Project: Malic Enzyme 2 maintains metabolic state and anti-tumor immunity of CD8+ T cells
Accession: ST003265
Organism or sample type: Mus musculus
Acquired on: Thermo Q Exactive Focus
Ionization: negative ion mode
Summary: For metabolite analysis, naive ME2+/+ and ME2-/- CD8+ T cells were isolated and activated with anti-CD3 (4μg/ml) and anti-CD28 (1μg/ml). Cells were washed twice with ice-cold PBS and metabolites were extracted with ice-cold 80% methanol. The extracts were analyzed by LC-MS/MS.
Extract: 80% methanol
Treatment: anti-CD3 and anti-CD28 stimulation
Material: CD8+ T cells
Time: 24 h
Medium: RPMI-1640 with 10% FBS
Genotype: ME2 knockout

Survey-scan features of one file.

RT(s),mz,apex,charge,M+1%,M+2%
9,94.981,8.4e6,-,-,-
9,119.017,4.1e6,-,-,-
12,119.017,4.5e6,-,-,-
20,94.981,7.6e6,-,-,-
22,119.017,4.1e6,-,-,-
29,94.981,8.4e6,-,-,-
36,94.981,7.6e6,-,-,-
38,94.981,8.0e6,-,-,-
38,119.017,4.2e6,-,-,-
40,94.981,7.6e6,-,-,-
42,94.981,7.3e6,-,-,-
51,94.981,7.9e6,-,-,-
57,94.981,7.2e6,-,-,-
64,94.981,7.6e6,1,0,-
64,119.017,3.7e6,-,-,-
74,94.981,7.4e6,-,-,-
77,146.966,2.3e6,-,-,-
82,94.981,7.0e6,-,-,-
90,94.981,6.9e6,-,-,-
102,119.017,3.3e6,-,-,-
107,94.981,6.6e6,-,-,-
110,94.981,6.3e6,-,-,-
111,119.017,3.3e6,-,-,-
111,146.966,2.7e6,-,-,-
116,94.981,6.2e6,-,-,-
122,473.284,2.9e6,1,34,8
123,265.149,2.5e8,1,13,4
123,293.180,2.6e7,1,15,4
125,325.185,2.6e7,1,20,4
125,339.201,1.9e7,1,21,4
125,311.169,2.7e7,1,19,5
126,297.154,7.2e6,1,17,4
129,114.937,8.7e6,1,2,44
129,94.981,6.0e6,-,-,-
130,321.175,9.1e6,1,15,5
133,126.905,3.9e6,-,-,-
134,94.981,6.0e6,-,-,-
136,116.907,5.2e6,-,-,-
137,118.904,5.3e6,-,-,-
137,116.907,5.0e6,-,-,-
137,119.017,3.2e6,-,-,-
137,141.017,3.2e6,-,-,-
138,371.060,3.2e6,1,21,5
144,491.343,8.5e6,1,32,9
144,94.981,6.2e6,-,-,-
144,327.234,2.7e6,1,24,2
146,331.265,6.6e6,1,25,3
147,303.234,6.8e6,1,21,-
147,329.249,2.6e6,1,26,-
148,283.265,1.3e8,1,19,1
148,333.229,3.9e6,1,14,7
148,126.905,2.6e6,-,-,-
148,305.249,2.3e6,1,21,-
148,205.160,3.6e7,1,16,1
148,281.249,2.5e7,1,20,4
148,219.176,4.3e6,1,15,-
149,242.177,6.2e7,1,13,1
149,543.298,2.7e7,1,34,7
149,279.233,7.9e6,1,18,3
149,94.981,5.5e6,-,-,-
149,118.904,3.0e6,-,-,-
149,270.208,2.4e6,1,17,-
150,157.124,1.3e7,1,11,-
151,255.234,2.9e8,1,16,1
151,374.246,1.8e7,1,24,3
151,211.134,4.1e6,1,16,-
151,253.218,3.4e6,1,17,28
152,223.029,5.3e7,1,7,12
152,146.966,5.6e6,-,-,-
153,241.218,3.9e6,1,20,-
154,239.060,5.5e7,1,6,9
154,224.028,1.0e7,1,6,6
154,240.060,7.8e6,1,7,7
155,227.202,2.4e7,1,14,1
157,473.219,8.9e7,1,28,5
157,279.124,3.2e6,1,21,-
157,669.439,2.3e6,1,46,12
158,126.905,3.4e6,-,-,-
160,199.171,5.6e6,1,12,-
161,141.017,3.6e6,-,-,-
162,146.966,5.4e6,-,-,-
162,126.905,3.1e6,-,-,-
163,94.981,4.5e6,-,-,-
163,129.056,2.9e6,1,9,-
164,223.029,4.3e7,-,-,-
168,353.050,1.7e7,1,21,5
168,146.966,5.5e6,-,-,-
168,141.017,3.1e6,-,-,-
172,157.124,6.3e6,-,-,-
173,126.905,3.3e6,-,-,-
175,192.049,4.0e7,1,11,4
175,333.092,2.0e7,1,17,4
175,289.102,1.2e7,1,15,4
175,74.007,3.7e6,1,2,3
175,418.070,2.9e6,1,17,-
176,143.108,3.8e6,1,7,-
177,498.291,1.0e7,1,28,-
179,307.113,1.7e7,1,15,4
179,242.177,2.3e7,1,14,-
179,840.578,1.2e7,1,49,20
